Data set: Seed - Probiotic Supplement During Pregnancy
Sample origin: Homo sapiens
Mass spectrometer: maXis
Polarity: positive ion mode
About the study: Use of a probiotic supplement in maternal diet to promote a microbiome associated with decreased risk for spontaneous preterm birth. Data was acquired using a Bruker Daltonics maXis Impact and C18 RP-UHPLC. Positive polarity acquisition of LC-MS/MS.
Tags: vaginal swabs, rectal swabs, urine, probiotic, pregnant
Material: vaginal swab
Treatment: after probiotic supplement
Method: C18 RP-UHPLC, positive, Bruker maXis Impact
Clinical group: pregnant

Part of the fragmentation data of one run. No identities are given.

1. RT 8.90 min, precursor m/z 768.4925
peak_list <- data.frame(mz_array = c(768.4944, 599.4374),
  intensity_array = c(100, 7))

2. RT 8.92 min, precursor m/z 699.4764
peak_list <- data.frame(mz_array = c(699.4785, 697.4832),
  intensity_array = c(100, 3))

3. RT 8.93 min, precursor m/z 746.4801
peak_list <- data.frame(mz_array = c(746.4788, 284.8147),
  intensity_array = c(100, 5))

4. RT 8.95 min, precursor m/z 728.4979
peak_list <- data.frame(mz_array = c(728.5007, 724.9683, 725.4789, 726.1658, 725.8285, 726.4891, 725.9927),
  intensity_array = c(100, 17, 16, 6, 5, 4, 2))

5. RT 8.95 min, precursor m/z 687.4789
peak_list <- data.frame(mz_array = c(684.4547, 684.9559, 685.4569, 115.0734, 685.9653, 185.1162, 658.4262, 503.3244, 451.2299),
  intensity_array = c(100, 88, 33, 13, 8, 7, 4, 4, 3))

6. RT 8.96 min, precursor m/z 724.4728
peak_list <- data.frame(mz_array = c(724.4678, 621.3414, 721.9542),
  intensity_array = c(100, 6, 5))

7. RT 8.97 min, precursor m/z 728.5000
peak_list <- data.frame(mz_array = c(728.4988, 724.9729, 726.1671, 725.4802, 725.8315, 726.4849, 725.9815, 337.1114, 284.8058),
  intensity_array = c(100, 5, 5, 4, 3, 3, 2, 1, 1))

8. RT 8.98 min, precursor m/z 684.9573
peak_list <- data.frame(mz_array = c(684.9561, 681.4462, 681.9481, 661.9518, 661.4525),
  intensity_array = c(100, 10, 7, 6, 3))

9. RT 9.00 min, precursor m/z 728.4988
peak_list <- data.frame(mz_array = c(728.4991, 725.8342, 725.4890, 726.1670, 726.4995, 724.9747, 726.8325),
  intensity_array = c(100, 2, 2, 1, 1, 1, 1))

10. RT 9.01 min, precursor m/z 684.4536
peak_list <- data.frame(mz_array = c(684.4565, 680.9451, 681.4280, 661.4406, 661.9532),
  intensity_array = c(100, 9, 5, 5, 5))

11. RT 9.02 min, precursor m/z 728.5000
peak_list <- data.frame(mz_array = c(728.4995, 725.4976, 725.8298, 726.1746, 726.5073),
  intensity_array = c(100, 1, 1, 1, 1))

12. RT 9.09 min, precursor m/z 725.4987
peak_list <- data.frame(mz_array = c(725.4957, 723.4016, 331.2081),
  intensity_array = c(100, 12, 10))

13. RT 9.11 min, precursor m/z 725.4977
peak_list <- data.frame(mz_array = c(725.4982, 723.3983, 621.4110, 337.1088),
  intensity_array = c(100, 86, 11, 10))

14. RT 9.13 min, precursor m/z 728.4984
peak_list <- data.frame(mz_array = c(728.4990, 725.8305, 726.1656, 725.5001, 726.4979, 726.9885, 337.1022, 184.0713),
  intensity_array = c(100, 15, 12, 11, 6, 3, 2, 2))

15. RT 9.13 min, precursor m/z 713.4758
peak_list <- data.frame(mz_array = c(713.4766, 387.2299, 115.0736, 505.3251, 117.0893, 231.1543, 619.4094, 690.4638, 445.2738, 563.3771, 389.2546, 175.1303, 185.1138, 621.4205),
  intensity_array = c(100, 12, 9, 6, 5, 5, 4, 4, 4, 4, 4, 4, 3, 3))

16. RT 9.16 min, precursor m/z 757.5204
peak_list <- data.frame(mz_array = c(757.5214, 184.0718, 184.8870),
  intensity_array = c(100, 4, 1))

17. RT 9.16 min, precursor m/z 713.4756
peak_list <- data.frame(mz_array = c(713.4752, 690.4696, 467.3053, 691.4894, 447.2949, 115.0723, 429.2776, 503.3108, 184.0745),
  intensity_array = c(100, 3, 2, 2, 2, 2, 2, 2, 2))

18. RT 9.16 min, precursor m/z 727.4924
peak_list <- data.frame(mz_array = c(727.4869, 725.4957, 725.8317, 724.3961, 725.4278, 342.7693, 80.9474, 120.9638),
  intensity_array = c(100, 81, 80, 15, 11, 8, 7, 6))

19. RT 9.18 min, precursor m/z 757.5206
peak_list <- data.frame(mz_array = c(757.5203, 184.0741),
  intensity_array = c(100, 1))

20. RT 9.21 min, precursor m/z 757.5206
peak_list <- data.frame(mz_array = c(757.5212, 184.0710),
  intensity_array = c(100, 1))

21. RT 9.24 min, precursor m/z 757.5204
peak_list <- data.frame(mz_array = c(757.5206, 756.5148, 757.0175, 757.3986),
  intensity_array = c(100, 5, 4, 1))

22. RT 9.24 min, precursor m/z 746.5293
peak_list <- data.frame(mz_array = c(389.2514, 505.3351, 447.2927, 117.0894, 175.1322, 563.3756, 621.4218, 679.4630, 313.1984, 233.1723, 737.5078, 331.2101, 186.1232, 448.2970),
  intensity_array = c(100, 94, 91, 89, 82, 82, 63, 59, 49, 46, 44, 42, 41, 38))

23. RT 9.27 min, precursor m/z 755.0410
peak_list <- data.frame(mz_array = c(389.2561, 621.4119, 331.2065, 447.2876, 233.1714, 284.8158, 679.4611, 751.5313),
  intensity_array = c(100, 71, 69, 63, 57, 56, 52, 51))

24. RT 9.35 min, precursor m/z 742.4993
peak_list <- data.frame(mz_array = c(742.4974, 719.5023, 389.2469, 115.0736, 447.2958, 387.2263, 99.0780, 445.2807, 679.4568, 720.4963, 117.0903, 739.5663, 619.4011, 621.4238),
  intensity_array = c(100, 6, 3, 3, 3, 3, 3, 3, 2, 2, 2, 2, 2, 2))

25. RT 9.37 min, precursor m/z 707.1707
peak_list <- data.frame(mz_array = c(707.1713, 357.0670, 184.0728, 223.0616, 356.0717, 281.0546, 365.1306, 299.0617, 358.0673, 301.0579, 431.0800, 147.0664, 343.0182, 287.0032),
  intensity_array = c(100, 4, 3, 2, 2, 2, 2, 2, 1, 1, 1, 1, 1, 1))

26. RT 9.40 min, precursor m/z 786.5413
peak_list <- data.frame(mz_array = c(786.5421, 785.5342, 786.0356),
  intensity_array = c(100, 2, 2))

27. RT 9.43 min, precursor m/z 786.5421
peak_list <- data.frame(mz_array = c(786.5413, 785.5361, 786.0384, 786.3895),
  intensity_array = c(100, 4, 4, 1))

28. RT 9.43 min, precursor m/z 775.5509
peak_list <- data.frame(mz_array = c(117.0895, 389.2488, 621.4197, 447.2916, 563.3785, 175.1318, 505.3362, 679.4642, 737.4985, 331.2097, 186.1222, 313.1982, 233.1740, 115.0739),
  intensity_array = c(100, 100, 97, 90, 87, 82, 81, 57, 47, 43, 42, 40, 38, 33))

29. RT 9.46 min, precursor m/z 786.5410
peak_list <- data.frame(mz_array = c(786.5413, 785.5347, 786.0358),
  intensity_array = c(100, 7, 6))

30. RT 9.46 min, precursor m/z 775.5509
peak_list <- data.frame(mz_array = c(389.2510, 117.0895, 447.2936, 505.3340, 563.3772, 621.4181, 679.4608, 175.1305, 737.5040, 331.2083, 186.1232, 157.1015, 233.1735, 506.3385),
  intensity_array = c(100, 99, 85, 83, 77, 62, 60, 45, 44, 41, 38, 36, 32, 29))

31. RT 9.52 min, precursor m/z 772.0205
peak_list <- data.frame(mz_array = c(772.0189, 117.0902, 505.3344, 563.3756, 447.2922, 621.4161, 389.2523, 115.0741, 387.2373, 679.4621, 445.2740, 503.3190, 175.1311, 737.5076),
  intensity_array = c(100, 32, 24, 24, 23, 21, 19, 19, 15, 14, 13, 12, 12, 11))

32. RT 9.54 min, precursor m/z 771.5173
peak_list <- data.frame(mz_array = c(771.5176, 117.0898, 447.2970, 115.0730, 505.3340, 561.3609, 389.2520, 445.2784, 737.4998, 679.4639, 503.3195, 563.3810, 233.1729, 371.2430),
  intensity_array = c(100, 7, 7, 6, 6, 5, 4, 4, 4, 4, 3, 3, 3, 3))

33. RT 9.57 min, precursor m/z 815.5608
peak_list <- data.frame(mz_array = c(815.5625, 786.5298),
  intensity_array = c(100, 2))

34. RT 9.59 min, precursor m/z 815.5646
peak_list <- data.frame(mz_array = c(815.5616, 115.0735),
  intensity_array = c(100, 1))

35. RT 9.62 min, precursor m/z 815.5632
peak_list <- data.frame(mz_array = c(815.5635, 814.5563, 815.0565),
  intensity_array = c(100, 5, 5))

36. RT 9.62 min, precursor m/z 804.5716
peak_list <- data.frame(mz_array = c(447.2937, 389.2518, 505.3340, 563.3790, 621.4207, 117.0893, 175.1315, 186.1233, 679.4628, 737.5068, 331.2066, 233.1722, 313.1964, 99.0793),
  intensity_array = c(100, 93, 79, 78, 68, 67, 62, 56, 53, 49, 32, 28, 28, 27))

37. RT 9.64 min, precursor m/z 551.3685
peak_list <- data.frame(mz_array = c(551.3679, 184.8858, 174.0746),
  intensity_array = c(100, 7, 6))

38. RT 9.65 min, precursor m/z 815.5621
peak_list <- data.frame(mz_array = c(815.5624, 814.5551, 815.0551, 815.8870),
  intensity_array = c(100, 7, 5, 1))

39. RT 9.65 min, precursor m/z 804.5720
peak_list <- data.frame(mz_array = c(447.2937, 505.3341, 389.2489, 563.3765, 679.4618, 117.0897, 621.4175, 175.1320, 737.5048, 157.1016, 233.1740, 795.5491, 115.0731, 186.1218),
  intensity_array = c(100, 80, 76, 74, 68, 66, 65, 61, 49, 38, 34, 34, 33, 28))

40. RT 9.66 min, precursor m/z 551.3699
peak_list <- data.frame(mz_array = c(551.3705, 249.0608, 298.3521, 247.0492, 191.0210, 203.0879, 494.0015, 184.8844, 423.1887, 549.6895),
  intensity_array = c(100, 7, 5, 4, 4, 4, 4, 4, 4, 3))

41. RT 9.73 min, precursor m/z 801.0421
peak_list <- data.frame(mz_array = c(801.0399, 447.2931, 389.2530, 505.3339, 117.0896, 563.3784, 621.4205, 115.0737, 679.4619, 737.5052, 175.1310, 186.1223, 795.5474, 561.3557),
  intensity_array = c(100, 32, 28, 28, 27, 25, 18, 16, 16, 15, 14, 11, 10, 9))

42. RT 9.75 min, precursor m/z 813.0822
peak_list <- data.frame(mz_array = c(337.1028, 447.2959, 342.7782, 117.0876, 737.5076, 284.8131),
  intensity_array = c(100, 83, 79, 75, 66, 60))

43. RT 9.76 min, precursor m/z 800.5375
peak_list <- data.frame(mz_array = c(800.5396, 505.3359, 447.2872, 621.4173, 117.0902, 563.3754, 389.2501, 175.1315, 679.4645, 115.0736, 737.5070, 157.1015, 233.1756, 503.3124),
  intensity_array = c(100, 8, 8, 8, 8, 8, 8, 7, 6, 6, 6, 5, 5, 5))

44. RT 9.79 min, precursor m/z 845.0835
peak_list <- data.frame(mz_array = c(845.0848, 843.5673, 841.9120, 842.2554, 190.9052),
  intensity_array = c(100, 4, 3, 2, 1))

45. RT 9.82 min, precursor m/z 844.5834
peak_list <- data.frame(mz_array = c(844.5836, 841.5869, 563.3815, 842.5938, 842.5411, 842.2282, 190.9009),
  intensity_array = c(100, 1, 1, 1, 1, 1, 1))

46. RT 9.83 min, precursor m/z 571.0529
peak_list <- data.frame(mz_array = c(571.0492, 570.7192, 571.3834, 570.0449, 570.3769),
  intensity_array = c(100, 90, 33, 10, 6))

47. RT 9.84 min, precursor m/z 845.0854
peak_list <- data.frame(mz_array = c(845.0849, 843.5760),
  intensity_array = c(100, 10))

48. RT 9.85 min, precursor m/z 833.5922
peak_list <- data.frame(mz_array = c(447.2922, 389.2509, 505.3368, 563.3765, 175.1316, 621.4187, 117.0893, 679.4626, 186.1221, 737.4995, 795.5378, 233.1734, 157.1025, 157.1207),
  intensity_array = c(100, 92, 85, 79, 78, 77, 67, 67, 65, 59, 43, 42, 38, 38))

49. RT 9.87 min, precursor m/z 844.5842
peak_list <- data.frame(mz_array = c(844.5838, 844.0760, 843.5748, 844.4484),
  intensity_array = c(100, 9, 9, 1))

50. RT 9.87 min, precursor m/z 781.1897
peak_list <- data.frame(mz_array = c(781.1869, 355.0713, 266.9984, 357.0643, 281.0472, 300.0608, 337.1081, 430.0829, 359.0286, 356.0648, 779.5254, 341.0163, 299.0621, 371.1024),
  intensity_array = c(100, 6, 5, 4, 4, 3, 3, 3, 3, 2, 2, 2, 2, 2))

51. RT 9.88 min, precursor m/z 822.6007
peak_list <- data.frame(mz_array = c(117.0898, 175.1312, 108.0847, 157.1209, 233.1744, 115.0737, 137.1058, 99.0786, 87.0425, 166.1270, 309.2241, 291.2139, 204.1524, 101.0930),
  intensity_array = c(100, 93, 76, 60, 45, 42, 42, 34, 29, 22, 12, 12, 11, 10))

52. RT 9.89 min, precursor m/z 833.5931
peak_list <- data.frame(mz_array = c(447.2919, 389.2508, 505.3347, 117.0899, 679.4593, 621.4197, 563.3776, 737.5059, 175.1315, 795.5456, 186.1226, 115.0743, 157.1015, 331.2087),
  intensity_array = c(100, 94, 92, 92, 82, 79, 74, 70, 60, 53, 50, 46, 44, 43))

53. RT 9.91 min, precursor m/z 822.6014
peak_list <- data.frame(mz_array = c(117.0896, 175.1312, 108.0835, 233.1728, 99.0788, 115.0731, 137.1047, 157.1204, 166.1258, 87.0431, 101.0952, 291.2167, 215.1637, 176.1372),
  intensity_array = c(100, 84, 68, 51, 38, 35, 34, 29, 24, 22, 19, 17, 14, 12))

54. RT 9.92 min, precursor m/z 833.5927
peak_list <- data.frame(mz_array = c(447.2930, 563.3763, 389.2509, 505.3349, 621.4195, 117.0895, 679.4621, 737.5032, 175.1311, 157.1027, 233.1755, 186.1223, 795.5486, 830.0618),
  intensity_array = c(100, 88, 81, 80, 68, 65, 61, 59, 59, 48, 37, 36, 36, 36))

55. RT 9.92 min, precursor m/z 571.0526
peak_list <- data.frame(mz_array = c(571.0522, 191.0218, 249.0626, 174.0735, 175.0644, 117.9631, 204.0906, 448.3123, 289.0988, 447.2947),
  intensity_array = c(100, 3, 2, 2, 2, 2, 2, 2, 1, 1))

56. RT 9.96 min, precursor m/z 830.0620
peak_list <- data.frame(mz_array = c(830.0611, 505.3350, 447.2939, 679.4618, 621.4174, 563.3785, 117.0898, 175.1317, 795.5465, 389.2538, 737.5050, 506.3387, 331.2083, 233.1728),
  intensity_array = c(100, 35, 32, 24, 24, 24, 21, 19, 17, 17, 14, 12, 11, 11))

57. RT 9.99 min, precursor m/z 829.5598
peak_list <- data.frame(mz_array = c(829.5568, 621.4151, 563.3776, 505.3354, 447.2937, 117.0904, 331.2063, 389.2517, 186.1230, 175.1307, 233.1742, 737.5022, 679.4619, 313.1979),
  intensity_array = c(100, 31, 22, 21, 21, 19, 17, 17, 16, 15, 14, 14, 12, 11))

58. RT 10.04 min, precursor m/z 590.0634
peak_list <- data.frame(mz_array = c(590.3992, 590.0627, 589.3856, 589.7288),
  intensity_array = c(100, 92, 11, 11))

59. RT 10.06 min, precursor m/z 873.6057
peak_list <- data.frame(mz_array = c(873.6042, 190.9005, 872.0775, 871.5922),
  intensity_array = c(100, 1, 1, 1))

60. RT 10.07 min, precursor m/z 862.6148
peak_list <- data.frame(mz_array = c(447.2927, 737.5049, 175.1326, 621.4191, 563.3790, 117.0891, 505.3311, 389.2502, 679.4636, 186.1217, 795.5472, 157.1016, 233.1742, 503.3190),
  intensity_array = c(100, 81, 79, 76, 76, 75, 74, 73, 73, 50, 49, 48, 45, 34))
